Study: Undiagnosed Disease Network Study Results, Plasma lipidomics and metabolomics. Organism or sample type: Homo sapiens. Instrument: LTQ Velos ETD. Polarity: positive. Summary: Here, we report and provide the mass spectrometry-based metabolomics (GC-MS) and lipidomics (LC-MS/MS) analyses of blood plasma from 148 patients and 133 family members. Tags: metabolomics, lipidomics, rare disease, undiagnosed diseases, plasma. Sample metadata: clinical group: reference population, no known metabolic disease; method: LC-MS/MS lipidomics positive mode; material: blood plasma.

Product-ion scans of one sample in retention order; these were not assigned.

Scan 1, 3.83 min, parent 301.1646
strong (>30%): 240.2780 283.1746 284.2455
medium (5-30%): 213.2340 241.2253 243.1472 255.1613 259.2190 265.2115 273.2444

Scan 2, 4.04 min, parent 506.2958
strong (>30%): 447.2538 489.3284 490.2423
medium (5-30%): 377.1572 391.2531 419.3065 445.4215 449.2624 471.2460 472.2139

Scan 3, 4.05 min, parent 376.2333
strong (>30%): 99.0401 132.0967 157.0689 341.1373 359.1676
medium (5-30%): 97.1169 113.0286 123.0455 133.0954 358.3070

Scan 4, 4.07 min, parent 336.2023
strong (>30%): 318.2252 319.2287
medium (5-30%): 97.1091 101.1411 248.2676 276.1705 278.2136 290.1016 300.3018 301.1622

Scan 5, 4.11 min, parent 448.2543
strong (>30%): 392.1148 413.2122 430.3486 431.1976
medium (5-30%): 99.0225 113.0376 115.0319 157.1285 169.0746 318.1853

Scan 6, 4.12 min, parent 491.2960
strong (>30%): 362.2646 432.3012 457.2179 474.3980 475.2591
medium (5-30%): 111.0726 113.0294 123.0795 157.1166 473.3308

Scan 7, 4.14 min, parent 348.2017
strong (>30%): 313.1338 330.2751 331.1653
medium (5-30%): 99.0496 113.0660 169.1470 171.1579 185.1665 288.2587 302.2535

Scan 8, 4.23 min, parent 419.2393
strong (>30%): 301.1227 401.2469 402.2130
medium (5-30%): 245.2081 275.1585 331.2757 359.3557 361.2905 383.2778 384.1790

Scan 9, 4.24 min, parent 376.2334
strong (>30%): 99.0694 157.0617 341.0787 359.1607
medium (5-30%): 97.1228 113.0288 123.1260 132.1366 169.0764 358.4214

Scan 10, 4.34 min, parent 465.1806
strong (>30%): 387.1744 409.1236 433.1593
medium (5-30%): 408.3589 447.2764

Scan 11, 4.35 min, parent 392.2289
strong (>30%): 357.2417 374.3394 375.2053
medium (5-30%): 99.0585 111.1508 113.1491 115.1172 157.0619 329.2640 356.2615

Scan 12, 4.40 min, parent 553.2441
strong (>30%): 123.0417 193.0838 439.1280 495.1914 553.2463
medium (5-30%): 137.0578 181.0841 195.0423 195.0992 237.1110

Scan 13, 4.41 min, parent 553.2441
strong (>30%): 495.2015
medium (5-30%): 309.2169 423.1678 465.2567 493.2434 494.5892 535.2831
weak (<5%): 365.2567 439.1990

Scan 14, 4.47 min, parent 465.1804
strong (>30%): 387.1856 409.1487 433.1490
medium (5-30%): 408.2455
weak (<5%): 331.1374 447.3550

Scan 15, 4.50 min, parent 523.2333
strong (>30%): 463.2307 465.1952 505.2832
medium (5-30%): 393.1327 409.1642 423.2684 435.2716 447.3300 504.4380 506.2274

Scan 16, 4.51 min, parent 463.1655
strong (>30%): 407.1027 463.1645
medium (5-30%): 275.0086 351.0402

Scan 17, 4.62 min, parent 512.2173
strong (>30%): 495.2968
medium (5-30%): 452.2630 453.2455 454.2650 477.2323 493.6689 494.4715 503.2258 504.0206
weak (<5%): 381.2639

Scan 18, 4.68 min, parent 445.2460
strong (>30%): 427.2001 428.2799 429.1742 436.7780
medium (5-30%): 357.2341 385.2725 387.2141 401.3700 409.2922 410.2936

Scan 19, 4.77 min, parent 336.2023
strong (>30%): 318.1796 319.2327
medium (5-30%): 115.1376 123.1414 222.2722 248.1635 276.2139 278.1639 300.3442 301.1831

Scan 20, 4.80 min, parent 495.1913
strong (>30%): 195.0421 439.1289
medium (5-30%): 165.0314 245.0942 495.1879
weak (<5%): 189.0314

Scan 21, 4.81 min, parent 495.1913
strong (>30%): 439.2037
medium (5-30%): 195.0543 435.2842 477.3254

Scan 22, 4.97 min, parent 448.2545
strong (>30%): 355.8182 413.2997 430.5009 431.3633
medium (5-30%): 99.1123 113.1039 115.0947 169.0725 318.2326 393.0779

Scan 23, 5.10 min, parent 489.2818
strong (>30%): 97.0650 109.0646 113.0598 121.1004 133.0858 137.0972 197.0805 376.1771 377.1788 471.3419

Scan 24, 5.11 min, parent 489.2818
strong (>30%): 433.2585 471.3232 472.2990 480.8797
medium (5-30%): 359.0558 377.2495 401.4057 429.3174 453.2746 454.3058

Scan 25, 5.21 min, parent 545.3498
strong (>30%): 485.1189 527.3029 528.2401 536.1582
medium (5-30%): 415.2325 444.9618 478.3228 487.2666 510.3518 537.0115

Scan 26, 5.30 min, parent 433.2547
strong (>30%): 416.3385 417.2363
medium (5-30%): 97.0869 99.0361 113.0582 123.1451 157.1296 304.2354 399.2049 415.3883

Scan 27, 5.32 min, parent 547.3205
strong (>30%): 529.3267 530.3439
medium (5-30%): 417.2989 459.3130 487.2448 489.2913 503.3043 511.4507 512.4221 538.6283

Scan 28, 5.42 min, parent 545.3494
strong (>30%): 478.3027 527.2448 528.3408 536.2261
medium (5-30%): 415.2578 485.2201 487.1848 509.4156 510.3114 536.9108

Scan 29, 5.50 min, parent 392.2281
strong (>30%): 357.2747 374.2926 375.2216
medium (5-30%): 97.1331 113.0251 123.0908 157.0560 356.3704 373.3314 384.0421

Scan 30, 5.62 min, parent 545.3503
strong (>30%): 272.2589 273.2622
medium (5-30%): 274.2655

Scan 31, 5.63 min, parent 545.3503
strong (>30%): 272.2825 273.2664
medium (5-30%): 274.2543 527.4340
weak (<5%): 445.0139

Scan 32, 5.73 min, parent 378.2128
strong (>30%): 97.0889 99.0549 111.1123 115.0102 122.9814 157.0314 359.4445 360.2756 361.1441
medium (5-30%): 343.2144

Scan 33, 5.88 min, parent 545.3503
strong (>30%): 485.2827 510.2520 527.3264 528.2566
medium (5-30%): 415.0777 457.1992 468.3580 487.3657 501.3467 509.3341

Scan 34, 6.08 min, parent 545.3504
strong (>30%): 526.4249 527.4073 528.3575
medium (5-30%): 401.3759 415.2587 457.3469 485.2410 487.5114 509.3143 510.3213

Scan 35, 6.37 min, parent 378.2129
strong (>30%): 99.0096 113.0470 115.0273 157.0780 360.2554 361.1566
medium (5-30%): 97.1353 123.0973 248.1373 318.0263

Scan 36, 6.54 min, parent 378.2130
strong (>30%): 99.0672 157.1296 360.2859 361.1843
medium (5-30%): 113.0981 115.0652 123.1025 248.2081 318.1588 359.2973

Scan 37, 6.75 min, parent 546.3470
strong (>30%): 527.4363 528.4118 529.4175
medium (5-30%): 184.1042 185.1010

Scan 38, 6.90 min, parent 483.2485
strong (>30%): 104.1070 184.0736 483.2491
medium (5-30%): 146.9820 185.0773 337.2743 464.3141

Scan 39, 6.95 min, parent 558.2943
strong (>30%): 499.2179 540.4567
medium (5-30%): 371.2280 372.2596 373.2432 497.1413 502.2418 539.6569 541.3888 549.7444

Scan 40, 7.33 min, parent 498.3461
strong (>30%): 184.0699 185.0604 479.3747 480.3452
medium (5-30%): 186.0314 481.3491
weak (<5%): 478.4097

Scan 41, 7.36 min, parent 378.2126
strong (>30%): 99.0368 360.2367 361.2864
medium (5-30%): 101.0772 113.0962 115.1183 123.0774 141.1396 157.0794 248.0767

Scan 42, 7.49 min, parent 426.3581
strong (>30%): 426.3623
medium (5-30%): 367.3467
weak (<5%): 241.2835 247.3037 255.2079 265.2920 269.1866 283.2254 297.2517 311.2879

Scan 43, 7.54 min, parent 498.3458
strong (>30%): 479.3840 480.3650
medium (5-30%): 104.1288 184.0988 185.0957

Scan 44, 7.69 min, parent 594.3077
strong (>30%): 534.3946 535.3297 575.5093 576.4857
medium (5-30%): 184.0910 475.3337 478.3474 533.6531 558.5024 577.3794

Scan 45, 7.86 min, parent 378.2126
strong (>30%): 360.3358 361.2837 378.2169
medium (5-30%): 97.0326 99.0773 113.0180 115.0698 123.0417 157.0516 195.1656

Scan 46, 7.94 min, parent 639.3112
strong (>30%): 583.2501
medium (5-30%): 394.0904 395.0925 526.1848 527.1874 582.2471 639.3130
weak (<5%): 393.0874

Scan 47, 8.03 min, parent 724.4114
strong (>30%): 663.6140 664.7178 666.4770 689.4922 706.6087 707.5677 716.0997
medium (5-30%): 638.3728 692.5545 705.5162

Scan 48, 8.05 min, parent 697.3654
strong (>30%): 637.3646 659.3569 679.5190 680.4451
medium (5-30%): 453.2208 567.2744 609.4818 636.5373 638.4258 639.4745

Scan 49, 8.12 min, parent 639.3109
strong (>30%): 583.2499 639.3116
medium (5-30%): 526.1848 527.1871 582.2467

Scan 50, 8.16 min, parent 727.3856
strong (>30%): 613.2698 669.3324 727.3860
medium (5-30%): 369.1821 670.3397

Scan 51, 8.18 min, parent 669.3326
strong (>30%): 369.1835 557.2084 613.2709 669.3333
medium (5-30%): 283.1103 313.1208 370.1870 614.2747
weak (<5%): 181.0266 558.2106

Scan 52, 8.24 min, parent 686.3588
strong (>30%): 669.4659
medium (5-30%): 668.5750
weak (<5%): 651.4937

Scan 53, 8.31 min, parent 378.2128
strong (>30%): 319.2363 360.3238 361.2608
medium (5-30%): 97.0725 99.0645 101.1160 141.0714 157.0591 248.1475 343.2329

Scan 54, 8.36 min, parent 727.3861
strong (>30%): 613.2691 669.3325 727.3846
medium (5-30%): 123.0416 137.0572 195.1002 253.1396 369.1844
weak (<5%): 181.0831 466.4883

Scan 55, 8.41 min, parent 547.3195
strong (>30%): 95.0854 97.0650 113.0600 123.0415 123.0806 133.0861 255.1210 319.1941 433.3334 529.4238

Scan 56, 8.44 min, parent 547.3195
strong (>30%): 487.3028 529.4828
medium (5-30%): 417.3211 433.4788 459.4121 489.2891 503.4280 511.3414 528.8278 530.3825

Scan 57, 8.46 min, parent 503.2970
strong (>30%): 467.4340 485.4133 486.3580
medium (5-30%): 325.3179 373.2901 415.3729 443.3246 445.2803 459.4201 484.4675

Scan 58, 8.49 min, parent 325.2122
strong (>30%): 265.1077 307.2251
medium (5-30%): 123.0737 193.1162 195.1372 209.1355 237.1377 267.1665 279.2096 289.2342

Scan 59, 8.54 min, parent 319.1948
strong (>30%): 301.1819 302.1861
medium (5-30%): 123.1430 151.0624 157.0461 191.1750 259.2455 277.1544 283.1982 291.2657

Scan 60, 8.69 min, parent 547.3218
strong (>30%): 487.2888 488.2903 529.4281
medium (5-30%): 417.3657 433.4004 459.3328 489.3053 511.3957 528.5532 530.3344

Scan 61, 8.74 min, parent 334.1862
strong (>30%): 316.1393 317.1802
medium (5-30%): 97.1027 101.1336 113.0972 115.0822 157.1360 171.1596 215.1899 299.2073

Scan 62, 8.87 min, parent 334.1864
strong (>30%): 101.0426 170.9493 316.1971 317.1714
medium (5-30%): 97.1094 113.1457 148.9856 169.1440 215.1300 299.0828

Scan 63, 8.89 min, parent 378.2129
strong (>30%): 98.9971 157.1237 360.2688 361.1901
medium (5-30%): 97.0818 113.0908 115.0573 123.1348 248.1612 359.3423

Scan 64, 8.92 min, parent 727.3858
strong (>30%): 439.2301 483.3549 497.4005 539.3108 595.3652 597.4008 667.2710 669.4145 709.5363 710.6431

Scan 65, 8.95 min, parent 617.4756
strong (>30%): 337.2716 339.2750
medium (5-30%): 599.4803 600.4454
weak (<5%): 557.4481

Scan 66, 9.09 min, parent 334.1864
strong (>30%): 316.2567 317.2055
medium (5-30%): 99.1016 101.0829 109.1241 113.1093 157.1795 169.1586 171.1870 299.2566

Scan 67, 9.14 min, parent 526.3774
strong (>30%): 184.1036 507.4451 508.4134
medium (5-30%): 185.1012 186.1160
weak (<5%): 506.4286

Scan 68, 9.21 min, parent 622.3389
strong (>30%): 562.3587 604.5032
medium (5-30%): 481.4240 503.2980 506.2619 563.3103 603.4719 605.4023 613.1570 614.1051

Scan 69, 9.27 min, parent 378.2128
strong (>30%): 99.0962 115.0848 157.0047 360.3084 361.1707
medium (5-30%): 112.9764 123.0898 141.1519 318.1443 343.1678

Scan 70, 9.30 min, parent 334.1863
strong (>30%): 316.1349 317.1450
medium (5-30%): 97.0906 101.1148 112.9838 115.1436 149.0839 169.1441 171.1465 215.0944

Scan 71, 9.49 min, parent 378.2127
strong (>30%): 360.3110 361.1566 378.2109
medium (5-30%): 99.1064 113.1180 115.1147 157.0750 318.2026 343.2609 359.3330

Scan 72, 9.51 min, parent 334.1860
strong (>30%): 97.0361 169.0934 215.0848 316.1434 317.1182
medium (5-30%): 113.1031 115.1115 157.1537 171.1377 299.0967

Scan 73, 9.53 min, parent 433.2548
strong (>30%): 415.3138 416.2225 433.2517
medium (5-30%): 345.1794 373.0582 375.1548 387.3141 397.2857 414.3523
weak (<5%): 389.2363

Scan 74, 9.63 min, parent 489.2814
strong (>30%): 470.7662 471.4039 472.2924 480.7158
medium (5-30%): 389.2821 401.2620 429.2907 431.2521 445.3549 453.3278

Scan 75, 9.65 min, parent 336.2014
strong (>30%): 318.1519 319.1349
medium (5-30%): 113.1207 115.1026 123.1118 248.0444 276.1555 277.0296 278.2140 301.2456

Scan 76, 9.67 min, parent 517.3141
strong (>30%): 467.3756 485.5061 499.4663
medium (5-30%): 369.2290 387.3329 443.2858 457.2010 481.3842 498.7068 500.3020

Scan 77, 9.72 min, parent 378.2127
strong (>30%): 97.1328 99.0298 113.0975 157.1542 360.3352 361.1754
medium (5-30%): 101.1022 115.1405 248.2106 343.1817

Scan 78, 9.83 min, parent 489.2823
strong (>30%): 471.3692 472.3253 480.7581
medium (5-30%): 283.1836 359.1767 401.3357 429.1690 431.1436 445.2540 470.4825

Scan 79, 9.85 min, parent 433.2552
strong (>30%): 283.2380 415.2224 416.1790 433.2605
medium (5-30%): 345.1769 373.1782 375.2013 387.2430 397.2149
weak (<5%): 302.9987

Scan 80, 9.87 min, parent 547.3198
strong (>30%): 487.2907 529.3969 530.3273
medium (5-30%): 417.2849 459.2859 489.2999 503.2155 511.2341 512.3070 528.4210

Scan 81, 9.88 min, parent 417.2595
strong (>30%): 297.2619 399.2586 400.2148
medium (5-30%): 283.2429 284.3372 298.2620 329.2347 357.1838 371.3789 381.2188

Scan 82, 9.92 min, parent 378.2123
strong (>30%): 99.0821 157.1585 318.1831 360.2137 361.1646
medium (5-30%): 97.0636 113.1008 115.0563 248.1990 343.2223

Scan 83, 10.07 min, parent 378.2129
strong (>30%): 99.1236 115.1126 157.0385 360.2553 361.1884
medium (5-30%): 97.0999 113.0865 123.0821 248.1539 343.0730

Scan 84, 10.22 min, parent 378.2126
strong (>30%): 99.0586 115.0745 157.0588 360.0638 361.1648
medium (5-30%): 97.1117 113.0292 141.0042 248.1090 318.1041

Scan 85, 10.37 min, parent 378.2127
strong (>30%): 99.0420 115.0958 157.0642 318.2355 360.2556 361.2166
medium (5-30%): 113.0389 122.9779 248.2256 343.2585

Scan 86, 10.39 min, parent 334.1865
strong (>30%): 101.0866 316.2372 317.2199
medium (5-30%): 97.0758 99.0948 109.1462 115.0747 157.1064 166.9758 215.1117

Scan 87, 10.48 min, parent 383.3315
strong (>30%): 383.3336
medium (5-30%): 365.2149
weak (<5%): 122.9725 137.1417 253.2008 295.2860 323.2572 325.1589 337.2487 347.2852

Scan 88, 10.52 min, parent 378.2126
strong (>30%): 97.1198 99.0697 113.0925 115.0911 157.0078 248.1390 360.2628 361.1431
medium (5-30%): 343.2721 359.4137

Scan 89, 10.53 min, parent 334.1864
strong (>30%): 316.2441 317.1320
medium (5-30%): 101.0651 109.0862 112.9888 115.0352 168.9973 215.2299 274.2274 299.1365

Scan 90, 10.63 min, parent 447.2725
strong (>30%): 430.3367 431.2086
medium (5-30%): 99.0695 113.0155 115.0964 157.1331 169.1267 318.2456 413.2657 429.4304

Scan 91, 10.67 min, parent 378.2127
strong (>30%): 99.0773 115.1021 157.0747 248.1441 360.2189 361.1552
medium (5-30%): 97.0668 113.1069 318.1822 343.1780

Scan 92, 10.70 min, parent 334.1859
strong (>30%): 316.1800 317.2578
medium (5-30%): 96.9984 101.0495 113.0335 115.1464 157.0471 169.0978 171.1927 299.0646

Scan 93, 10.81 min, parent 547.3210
strong (>30%): 528.5451 529.4864 530.3541
medium (5-30%): 417.2034 428.3405 459.3926 487.2072 489.3018 501.4570 538.6957

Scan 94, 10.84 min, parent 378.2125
strong (>30%): 97.1031 99.0668 115.1186 157.1529 360.2670 361.2545
medium (5-30%): 111.0682 113.0747 123.1190 318.1881

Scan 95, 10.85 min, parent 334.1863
strong (>30%): 97.0830 316.2745 317.2229
medium (5-30%): 101.0917 111.1101 115.0529 169.2042 171.0883 215.2211 299.1156

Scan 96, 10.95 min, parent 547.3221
strong (>30%): 528.6478 529.4163 530.2949
medium (5-30%): 417.2051 459.2892 487.3648 489.3436 503.1819 511.3968 512.3488

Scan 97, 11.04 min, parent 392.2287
strong (>30%): 113.0897 149.0458 150.0234 279.1648 280.1413 357.2169 374.3556 375.1814
medium (5-30%): 166.9539 373.4089

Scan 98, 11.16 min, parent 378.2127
strong (>30%): 97.0266 99.0494 113.1012 115.0951 157.0227 360.2315 361.1651
medium (5-30%): 248.1531 318.1671 343.1672

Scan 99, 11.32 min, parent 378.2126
strong (>30%): 97.1323 99.0397 115.0729 157.1343 248.1993 360.2774 361.1955
medium (5-30%): 113.0734 123.1620 359.3802

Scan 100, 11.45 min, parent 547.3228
strong (>30%): 528.6477 529.4500 530.3191
medium (5-30%): 417.2955 459.2751 487.2726 489.1591 503.3159 511.2092 512.2524

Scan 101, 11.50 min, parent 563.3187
strong (>30%): 503.3189 544.6085 545.4285
medium (5-30%): 433.2960 475.3602 502.4965 505.3141 519.3121 527.3988 546.2849

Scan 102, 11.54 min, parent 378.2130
strong (>30%): 99.0699 115.1320 157.0724 360.2173 361.1851
medium (5-30%): 111.1446 123.0873 141.0912 318.0504 343.2098

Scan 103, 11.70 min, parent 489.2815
strong (>30%): 317.0579 377.1115 471.3345 489.2762
medium (5-30%): 335.0577 401.2209 429.2073 431.2117 472.3219 480.7675

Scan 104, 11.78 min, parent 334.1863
strong (>30%): 171.0846 215.1344 316.2593 317.1282
medium (5-30%): 101.0921 111.0612 113.0863 115.0412 157.0561 169.1050

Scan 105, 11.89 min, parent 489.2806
strong (>30%): 317.1064 335.1169
medium (5-30%): 133.0860 204.9812 222.9918 265.0023 291.1268 353.1277 377.1272
weak (<5%): 471.4246

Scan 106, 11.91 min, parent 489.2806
strong (>30%): 317.1156 377.1190 471.3963 472.2885 480.8588
medium (5-30%): 335.0740 401.2220 429.3398 431.2078 453.3760

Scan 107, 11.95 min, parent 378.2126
strong (>30%): 99.0791 360.3077 361.2257
medium (5-30%): 101.0734 113.0295 115.1291 157.1367 248.2283 318.0212 359.3976

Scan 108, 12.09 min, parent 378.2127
strong (>30%): 98.9529 113.0413 115.1307 157.1216 248.1222 360.3156 361.2417
medium (5-30%): 97.0900 141.1092 343.1912

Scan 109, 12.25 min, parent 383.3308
strong (>30%): 365.2750
medium (5-30%): 123.0522 137.0524 247.2477 253.1326 295.1288 309.2285 323.2153 337.2106 347.1806

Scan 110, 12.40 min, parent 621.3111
strong (>30%): 184.0736 271.2059 279.1149 453.1237 509.1861 621.3111
medium (5-30%): 215.1431 223.0522 335.1778 433.1540

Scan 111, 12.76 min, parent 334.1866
strong (>30%): 316.2692 317.2462
medium (5-30%): 100.9728 113.0877 115.0819 157.1271 169.1067 171.1137 215.1350 299.1638

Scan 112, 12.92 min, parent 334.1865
strong (>30%): 316.1572 317.1737
medium (5-30%): 97.1100 99.1244 101.0978 157.1905 169.1109 171.0499 215.2234 274.2013

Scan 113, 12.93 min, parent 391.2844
strong (>30%): 113.0538 149.0126 149.9864 279.1221 280.1749 374.2995 375.2604 391.2894
medium (5-30%): 167.1000 262.1302

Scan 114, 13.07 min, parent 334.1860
strong (>30%): 316.1789 317.2390
medium (5-30%): 97.0645 101.0861 157.1523 169.1741 171.1500 215.1668 274.2745 299.2334

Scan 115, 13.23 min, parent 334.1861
strong (>30%): 97.1021 316.1585 317.1097
medium (5-30%): 99.0483 113.1162 115.0813 156.9893 169.0776 171.0604 215.1914

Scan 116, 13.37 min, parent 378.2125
strong (>30%): 99.0430 157.1074 317.9773 360.1901 361.2177
medium (5-30%): 97.1307 113.0629 115.1213 141.0608 248.1725

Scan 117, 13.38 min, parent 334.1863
strong (>30%): 316.1695 317.1103
medium (5-30%): 113.0825 115.0928 149.1194 157.0093 169.1610 171.0400 215.1702 299.2447

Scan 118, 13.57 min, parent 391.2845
strong (>30%): 113.0938 149.0061 150.0014 279.1691 280.1328 374.2704 375.2290 391.2816
medium (5-30%): 114.1316 167.0780
